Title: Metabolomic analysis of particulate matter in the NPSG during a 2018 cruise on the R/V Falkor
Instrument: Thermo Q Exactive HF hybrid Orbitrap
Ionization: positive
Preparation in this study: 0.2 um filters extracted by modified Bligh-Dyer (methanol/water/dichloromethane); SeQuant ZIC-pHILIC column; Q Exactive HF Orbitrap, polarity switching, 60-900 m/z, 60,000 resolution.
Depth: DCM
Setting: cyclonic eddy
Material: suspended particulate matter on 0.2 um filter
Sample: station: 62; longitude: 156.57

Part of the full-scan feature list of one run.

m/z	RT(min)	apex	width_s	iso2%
317.159	5.54	7.3e4	17	-
157.086	5.55	2.2e5	357	-
237.112	5.55	7.6e4	204	-
341.196	5.56	1.6e5	43	-
327.179	5.56	1.3e5	311	-
269.175	5.56	1.3e5	408	-
273.133	5.56	1.2e5	273	-
163.112	5.56	1.1e5	403	-
299.185	5.56	9.3e4	353	-
100.937	5.56	8.5e4	10	-
184.097	5.56	8.1e4	7	-
355.174	5.56	8.0e4	135	-
345.190	5.56	7.9e4	42	-
182.077	5.56	7.4e4	7	-
221.154	5.56	6.9e4	16	-
378.212	5.58	3.2e5	323	-
125.096	5.58	3.0e5	486	-
329.157	5.58	2.7e5	238	-
193.155	5.58	1.6e5	17	-
294.191	5.58	1.5e5	386	-
338.217	5.58	1.3e5	295	-
390.212	5.58	1.2e5	181	-
292.212	5.58	9.6e4	15	-
260.186	5.58	9.4e4	332	-
331.175	5.58	8.8e4	194	-
313.143	5.58	7.8e4	28	-
105.045	5.58	7.3e4	6	-
165.102	5.58	7.0e4	11	-
227.091	5.58	7.0e4	10	-
313.126	5.58	6.5e4	7	-
315.301	5.58	6.4e4	6	-
339.141	5.58	6.0e4	7	-
410.239	5.59	1.2e5	276	-
152.082	5.59	1.1e5	199	-
402.248	5.59	1.0e5	75	-
286.165	5.59	9.8e4	365	-
300.181	5.59	9.1e4	279	-
130.050	5.59	9.0e4	31	-
153.102	5.59	9.0e4	190	-
271.190	5.59	7.9e4	181	-
406.207	5.59	7.3e4	17	-
142.123	5.59	6.6e4	10	-
364.233	5.61	3.2e5	418	-
364.197	5.61	1.5e5	295	-
366.249	5.61	1.1e5	165	-
391.284	5.61	7.8e4	27	-
103.087	5.61	7.6e4	12	-
147.080	5.61	7.4e4	14	-
336.238	5.61	6.3e4	10	-
411.989	5.63	1.1e5	117	-
381.231	5.63	9.7e4	96	-
385.221	5.63	8.1e4	48	-
476.286	5.63	7.5e4	13	-
350.217	5.64	3.1e5	313	-
288.180	5.64	2.8e5	419	-
274.165	5.64	2.4e5	466	-
257.138	5.64	1.8e5	414	-
301.164	5.64	1.8e5	278	-
343.173	5.64	1.6e5	363	-
81.070	5.64	1.5e5	315	-
306.155	5.64	1.4e5	215	-
118.020	5.64	1.1e5	6	-
388.233	5.64	9.7e4	302	-
191.107	5.64	9.5e4	448	-
264.180	5.64	9.1e4	55	-
164.107	5.64	7.9e4	16	-
462.269	5.64	7.4e4	11	-
276.181	5.66	2.3e5	428	-
86.097	5.66	1.9e5	20	-
382.244	5.66	1.8e5	84	-
436.254	5.66	1.5e5	273	-
374.217	5.66	1.5e5	51	-
360.201	5.66	1.4e5	92	-
224.128	5.66	1.2e5	60	-
448.254	5.66	9.4e4	248	-
113.096	5.66	9.3e4	140	-
466.265	5.66	8.0e4	57	-
283.282	5.66	5.9e4	6	-
117.992	5.67	1.7e5	21	-
438.270	5.67	1.3e5	75	-
387.200	5.67	1.0e5	368	-
229.107	5.67	9.7e4	133	-
354.212	5.67	9.6e4	19	-
112.084	5.67	9.5e4	147	-
290.269	5.67	8.4e4	12	-
259.118	5.67	8.3e4	6	-
492.281	5.67	6.1e4	23	-
87.094	5.69	2.0e5	15	-
118.181	5.69	1.8e5	17	-
195.102	5.69	1.8e5	420	-
247.166	5.69	1.2e5	50	-
422.275	5.69	1.1e5	58	-
165.127	5.69	1.0e5	422	-
244.191	5.69	1.0e5	6	-
245.139	5.69	1.0e5	218	-
357.190	5.69	9.9e4	220	-
139.087	5.69	9.9e4	23	-
227.303	5.69	9.6e4	10	-
318.155	5.69	9.2e4	322	-
122.071	5.69	9.1e4	59	-
273.170	5.69	8.9e4	353	-
313.201	5.69	7.6e4	5	-
118.419	5.70	2.5e5	11	-
290.196	5.70	2.2e5	384	-
124.004	5.70	9.2e4	108	-
106.066	5.70	9.0e4	308	-
101.080	5.70	8.5e4	11	-
216.123	5.70	8.3e4	17	-
323.147	5.70	7.5e4	5	-
107.049	5.70	6.9e4	6	-
478.302	5.70	6.1e4	8	-
276.144	5.72	2.6e5	448	-
95.024	5.72	2.2e5	547	-
235.165	5.72	1.7e5	11	-
450.270	5.72	1.2e5	203	-
140.107	5.72	9.7e4	124	-
97.040	5.72	7.0e4	9	-
232.118	5.72	6.5e4	6	-
126.104	5.73	1.7e5	20	-
316.175	5.73	1.5e5	304	-
422.239	5.73	1.3e5	147	-
274.274	5.73	1.3e5	370	-
317.159	5.73	9.5e4	11	-
365.237	5.73	8.6e4	8	-
321.210	5.73	8.4e4	7	-
140.079	5.73	7.6e4	12	-
113.071	5.73	7.3e4	13	-
161.132	5.73	7.3e4	16	-
62.073	5.75	1.3e5	14	-
399.199	5.75	1.0e5	250	-
237.911	5.75	9.4e4	162	-
363.221	5.75	9.1e4	36	-
199.092	5.75	9.1e4	12	-
167.143	5.75	7.6e4	222	-
394.244	5.76	1.5e5	305	-
464.286	5.76	8.8e4	19	-
426.269	5.76	6.0e4	11	-
123.103	5.78	3.3e5	22	-
176.139	5.78	3.0e5	17	-
117.755	5.78	2.6e5	12	-
118.419	5.78	2.5e5	9	-
244.154	5.78	2.1e5	428	-
285.170	5.78	1.7e5	341	-
408.223	5.78	1.6e5	169	-
150.091	5.78	1.6e5	416	-
215.164	5.78	1.2e5	434	-
304.212	5.78	1.2e5	394	-
396.223	5.78	1.0e5	89	-
165.062	5.78	9.7e4	4	-
227.305	5.78	9.6e4	10	-
221.117	5.78	9.3e4	31	-
231.123	5.78	9.1e4	277	-
383.205	5.78	9.0e4	87	-
345.190	5.78	8.9e4	19	-
367.173	5.78	8.5e4	9	-
151.148	5.78	8.3e4	134	-
258.170	5.78	8.0e4	6	-
448.290	5.78	7.9e4	5	-
382.207	5.78	7.8e4	15	-
288.217	5.78	7.6e4	10	-
311.185	5.79	1.2e5	167	-
424.254	5.79	1.1e5	105	-
272.149	5.79	1.1e5	275	-
404.228	5.79	1.0e5	318	-
385.221	5.79	9.0e4	19	-
73.532	5.79	8.5e4	8	-
394.207	5.79	8.5e4	12	-
315.301	5.79	8.1e4	15	-
454.265	5.79	7.9e4	15	-
494.296	5.79	6.6e4	13	-
266.160	5.81	1.1e5	380	-
344.206	5.81	9.8e4	283	-
73.065	5.81	8.7e4	142	-
369.227	5.81	6.2e4	10	-
152.057	5.82	1.3e5	32	-
297.169	5.82	1.2e5	250	-
313.126	5.82	8.7e4	12	-
343.211	5.82	6.8e4	8	-
209.117	5.84	2.3e5	460	-
172.097	5.84	1.2e5	197	-
404.264	5.85	1.4e5	73	-
166.098	5.85	1.2e5	308	-
266.223	5.85	1.1e5	466	-
102.055	5.85	8.9e4	16	-
338.181	5.85	7.9e4	12	-
301.126	5.85	7.3e4	32	-
147.092	5.85	7.1e4	26	-
137.046	5.87	2.3e5	20	-
366.212	5.87	1.7e5	171	-
378.249	5.87	1.3e5	177	-
300.181	5.87	1.1e5	57	-
325.201	5.87	9.8e4	85	-
271.190	5.87	8.6e4	84	-
283.154	5.88	1.9e5	357	-
360.238	5.88	1.3e5	310	-
246.134	5.88	1.1e5	155	-
330.191	5.88	1.0e5	256	-
291.070	5.88	9.4e4	21	-
200.128	5.88	8.4e4	64	-
169.050	5.88	8.2e4	142	-
